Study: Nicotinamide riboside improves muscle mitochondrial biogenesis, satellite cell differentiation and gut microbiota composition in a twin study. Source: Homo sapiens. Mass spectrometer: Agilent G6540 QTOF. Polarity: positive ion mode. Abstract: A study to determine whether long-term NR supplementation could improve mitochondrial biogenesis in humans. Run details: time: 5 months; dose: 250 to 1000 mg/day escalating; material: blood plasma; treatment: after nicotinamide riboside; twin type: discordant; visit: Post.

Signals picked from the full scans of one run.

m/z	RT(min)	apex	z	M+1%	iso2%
522.259	2.09	1.3e3	-	-	-
333.301	2.09	9.5e2	-	-	-
285.299	2.09	8.8e2	-	-	-
323.172	2.09	7.0e2	-	-	-
257.223	2.09	6.8e2	-	-	-
573.191	2.09	5.1e2	-	-	-
147.077	2.10	1.2e3	-	-	-
239.150	2.10	1.1e3	-	-	-
247.107	2.10	1.1e3	-	-	-
129.066	2.10	7.8e2	-	-	-
84.044	2.10	7.2e2	-	-	-
959.610	2.10	5.5e2	-	-	-
136.076	2.10	4.8e2	-	-	-
296.159	2.11	5.6e2	-	-	-
710.205	2.11	4.6e2	-	-	-
126.066	2.12	1.7e3	-	-	-
410.355	2.12	4.4e2	-	-	-
346.130	2.12	4.1e2	-	-	-
147.983	2.12	3.7e2	-	-	-
300.156	2.14	2.1e3	-	-	-
148.042	2.14	7.2e2	-	-	-
213.197	2.14	5.8e2	-	-	-
196.143	2.14	4.3e2	-	-	-
288.290	2.15	1.7e3	-	-	-
516.248	2.15	1.2e3	-	-	-
297.155	2.15	8.7e2	-	-	-
656.311	2.15	7.0e2	-	-	-
428.384	2.15	6.3e2	-	-	-
131.162	2.15	4.7e2	-	-	-
111.055	2.15	3.9e2	-	-	-
300.198	2.15	3.8e2	-	-	-
180.101	2.15	3.7e2	-	-	-
298.115	2.16	1.9e3	-	-	-
977.561	2.16	8.2e2	1	59	-
333.298	2.16	5.4e2	-	-	-
567.177	2.16	5.3e2	-	-	-
523.262	2.16	4.5e2	-	-	-
454.376	2.16	4.1e2	-	-	-
566.566	2.16	3.9e2	-	-	-
496.421	2.17	2.2e3	-	-	-
955.577	2.17	1.3e3	1	67	36
357.687	2.17	1.2e3	-	-	-
166.073	2.17	7.8e2	-	-	-
316.322	2.17	7.2e2	-	-	-
231.169	2.17	5.7e2	-	-	-
333.147	2.17	4.6e2	-	-	-
931.579	2.18	7.3e2	-	-	-
702.538	2.18	5.6e2	-	-	-
316.320	2.18	5.2e2	-	-	-
372.273	2.18	4.3e2	-	-	-
697.338	2.19	1.8e3	1	34	-
144.102	2.19	8.9e2	-	-	-
378.323	2.19	7.3e2	-	-	-
283.175	2.19	6.4e2	-	-	-
322.287	2.19	6.2e2	-	-	-
708.494	2.19	4.7e2	-	-	-
953.559	2.19	4.1e2	-	-	-
198.159	2.19	4.1e2	-	-	-
208.135	2.19	3.9e2	-	-	-
907.575	2.20	5.7e2	-	-	-
89.060	2.20	3.8e2	-	-	-
245.187	2.21	1.7e3	-	-	-
143.118	2.21	1.1e3	-	-	-
523.356	2.21	4.6e2	-	-	-
659.514	2.21	4.6e2	-	-	-
498.257	2.22	1.3e3	1	34	-
492.250	2.22	7.3e2	-	-	-
197.128	2.22	6.0e2	-	-	-
318.180	2.22	5.1e2	-	-	-
929.561	2.22	4.6e2	-	-	-
272.231	2.22	4.3e2	-	-	-
309.299	2.23	5.8e2	-	-	-
213.140	2.23	5.5e2	-	-	-
154.097	2.23	5.4e2	-	-	-
364.143	2.23	3.9e2	-	-	-
359.124	2.24	7.0e2	-	-	-
119.089	2.24	5.9e2	-	-	-
174.126	2.24	4.6e2	-	-	-
210.159	2.24	4.0e2	-	-	-
334.308	2.24	3.9e2	-	-	-
147.984	2.25	4.0e2	-	-	-
290.284	2.25	3.9e2	-	-	-
271.092	2.26	1.3e3	-	-	-
409.372	2.26	7.3e2	-	-	-
242.222	2.26	6.5e2	-	-	-
472.375	2.26	4.9e2	-	-	-
396.355	2.26	4.6e2	-	-	-
325.199	2.26	4.2e2	-	-	-
150.127	2.27	5.1e2	-	-	-
452.278	2.28	1.3e3	-	-	-
299.139	2.28	1.2e3	1	30	-
115.087	2.28	5.0e2	-	-	-
280.238	2.28	4.3e2	-	-	-
356.080	2.28	4.0e2	-	-	-
199.129	2.29	8.2e2	-	-	-
474.258	2.29	4.0e2	-	-	-
344.227	2.29	3.8e2	-	-	-
90.935	2.30	5.8e2	-	-	-
312.159	2.30	4.9e2	-	-	-
398.373	2.30	4.4e2	-	-	-
296.149	2.31	4.9e2	-	-	-
746.562	2.31	4.4e2	-	-	-
364.339	2.32	1.3e3	-	-	-
300.201	2.32	5.9e2	-	-	-
199.181	2.32	4.4e2	-	-	-
199.135	2.32	4.4e2	-	-	-
466.298	2.33	1.3e3	1	39	-
171.149	2.33	4.8e2	-	-	-
377.329	2.34	8.2e2	-	-	-
237.233	2.34	7.0e2	-	-	-
422.348	2.34	5.4e2	-	-	-
222.113	2.34	4.4e2	-	-	-
227.174	2.35	1.2e3	-	-	-
243.288	2.35	1.1e3	-	-	-
409.370	2.35	8.1e2	-	-	-
585.474	2.35	5.6e2	-	-	-
242.220	2.35	5.6e2	-	-	-
288.099	2.35	4.2e2	-	-	-
319.284	2.36	5.1e2	-	-	-
162.130	2.36	5.1e2	-	-	-
702.531	2.36	4.4e2	-	-	-
275.111	2.37	8.7e2	-	-	-
381.341	2.37	5.8e2	-	-	-
289.294	2.37	5.1e2	-	-	-
270.155	2.38	2.2e3	-	-	-
528.432	2.38	4.3e2	-	-	-
253.128	2.39	1.5e3	-	-	-
226.177	2.39	1.1e3	-	-	-
708.497	2.39	5.4e2	-	-	-
243.206	2.39	4.2e2	-	-	-
208.136	2.39	3.9e2	-	-	-
483.408	2.40	1.5e3	-	-	-
123.054	2.40	5.0e2	-	-	-
346.130	2.40	4.0e2	-	-	-
378.325	2.41	8.5e2	-	-	-
347.314	2.41	5.2e2	-	-	-
352.324	2.41	4.6e2	-	-	-
334.305	2.41	3.8e2	-	-	-
223.217	2.43	4.9e2	-	-	-
203.064	2.44	5.7e2	-	-	-
181.169	2.44	5.3e2	-	-	-
142.097	2.45	6.4e2	-	-	-
136.049	2.45	5.4e2	-	-	-
131.162	2.45	4.3e2	-	-	-
386.128	2.46	4.0e2	-	-	-
326.145	2.47	9.3e2	-	-	-
385.350	2.47	5.4e2	-	-	-
193.142	2.47	4.8e2	-	-	-
213.145	2.47	4.6e2	-	-	-
257.222	2.48	5.8e2	-	-	-
155.118	2.48	4.1e2	-	-	-
336.314	2.49	1.2e3	-	-	-
226.183	2.49	7.2e2	-	-	-
248.057	2.49	6.1e2	-	-	-
141.102	2.49	4.5e2	-	-	-
244.263	2.49	4.4e2	-	-	-
758.570	2.50	8.7e2	-	-	-
158.117	2.50	8.0e2	-	-	-
316.321	2.50	7.3e2	-	-	-
488.296	2.50	5.9e2	-	-	-
262.253	2.50	5.6e2	-	-	-
498.401	2.50	4.4e2	-	-	-
107.070	2.50	4.4e2	-	-	-
239.149	2.51	8.2e2	-	-	-
391.343	2.51	7.6e2	-	-	-
195.187	2.52	6.5e2	-	-	-
213.197	2.52	6.5e2	-	-	-
358.092	2.52	6.2e2	-	-	-
174.124	2.52	4.3e2	-	-	-
484.410	2.52	4.2e2	-	-	-
469.391	2.53	8.1e2	-	-	-
260.149	2.54	1.1e3	-	-	-
256.174	2.54	6.9e2	-	-	-
226.179	2.55	8.5e2	-	-	-
428.383	2.55	7.5e2	-	-	-
382.379	2.55	7.1e2	-	-	-
378.325	2.55	6.2e2	-	-	-
425.363	2.56	7.1e2	-	-	-
354.340	2.56	4.7e2	-	-	-
142.097	2.57	7.3e2	-	-	-
114.127	2.57	6.9e2	-	-	-
520.341	2.57	5.9e2	-	-	-
198.159	2.57	4.7e2	-	-	-
195.146	2.57	3.9e2	-	-	-
279.169	2.58	1.0e3	-	-	-
538.538	2.58	5.3e2	-	-	-
396.359	2.58	4.8e2	-	-	-
290.284	2.58	4.4e2	-	-	-
759.570	2.58	3.8e2	-	-	-
64.016	2.59	2.1e3	-	-	-
122.081	2.59	1.3e3	-	-	-
259.014	2.59	1.1e3	-	-	-
541.449	2.59	5.9e2	-	-	-
358.095	2.59	5.8e2	-	-	-
251.154	2.59	5.0e2	-	-	-
288.228	2.59	4.7e2	-	-	-
685.434	2.59	4.5e2	-	-	-
364.140	2.59	3.9e2	-	-	-
153.138	2.59	3.7e2	-	-	-
190.050	2.60	1.8e3	1	15	-
